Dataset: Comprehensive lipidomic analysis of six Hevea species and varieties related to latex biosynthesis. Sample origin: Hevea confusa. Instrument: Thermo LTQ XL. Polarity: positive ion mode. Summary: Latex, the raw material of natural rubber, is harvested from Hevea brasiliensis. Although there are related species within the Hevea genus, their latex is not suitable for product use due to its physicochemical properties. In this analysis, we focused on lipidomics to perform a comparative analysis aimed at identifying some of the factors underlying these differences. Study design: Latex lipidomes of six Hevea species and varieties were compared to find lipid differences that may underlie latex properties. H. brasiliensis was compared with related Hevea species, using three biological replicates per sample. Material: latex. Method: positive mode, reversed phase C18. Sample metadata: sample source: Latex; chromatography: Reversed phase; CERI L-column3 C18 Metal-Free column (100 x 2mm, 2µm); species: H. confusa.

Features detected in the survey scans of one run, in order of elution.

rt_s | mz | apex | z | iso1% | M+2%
1671 | 1095.3 | 5.3e3 | - | - | -
1671 | 1303.3 | 3.6e3 | - | - | -
1675 | 698.2 | 8.9e3 | - | - | -
1675 | 1260.5 | 5.4e3 | - | - | -
1675 | 891.8 | 5.2e3 | - | - | -
1679 | 327.3 | 5.9e3 | - | - | -
1683 | 219.2 | 6.6e3 | - | - | -
1683 | 1045.3 | 4.5e3 | - | - | -
1687 | 890.8 | 8.8e3 | - | - | -
1687 | 699.6 | 6.3e3 | - | - | -
1687 | 1096.3 | 6.3e3 | - | - | -
1687 | 532.4 | 5.1e3 | - | - | -
1691 | 976.3 | 6.7e3 | - | - | -
1691 | 281.1 | 5.6e3 | - | - | -
1695 | 918.8 | 7.1e3 | - | - | -
1695 | 908.8 | 7.0e3 | - | - | -
1695 | 892.8 | 7.0e3 | - | - | -
1695 | 867.8 | 6.4e3 | - | - | -
1695 | 1546.9 | 5.9e3 | - | - | -
1695 | 790.4 | 5.7e3 | - | - | -
1699 | 866.8 | 6.6e3 | - | - | -
1699 | 746.3 | 6.6e3 | - | - | -
1703 | 1025.3 | 4.7e3 | - | - | -
1707 | 1500.1 | 7.5e3 | 1 | 53 | -
1707 | 431.3 | 6.1e3 | - | - | -
1711 | 445.1 | 8.8e3 | - | - | -
1711 | 281.1 | 8.0e3 | - | - | -
1711 | 349.2 | 7.7e3 | - | - | -
1711 | 519.1 | 5.8e3 | - | - | -
1715 | 894.8 | 7.6e3 | - | - | -
1715 | 503.1 | 6.1e3 | - | - | -
1715 | 1048.3 | 5.3e3 | - | - | -
1715 | 415.1 | 4.8e3 | - | - | -
1715 | 836.3 | 4.4e3 | - | - | -
1715 | 1146.6 | 3.6e3 | - | - | -
1719 | 221.1 | 5.8e3 | - | - | -
1719 | 920.9 | 5.7e3 | - | - | -
1719 | 355.3 | 4.5e3 | - | - | -
1723 | 1260.9 | 8.5e3 | - | - | -
1723 | 1260.4 | 8.0e3 | - | - | -
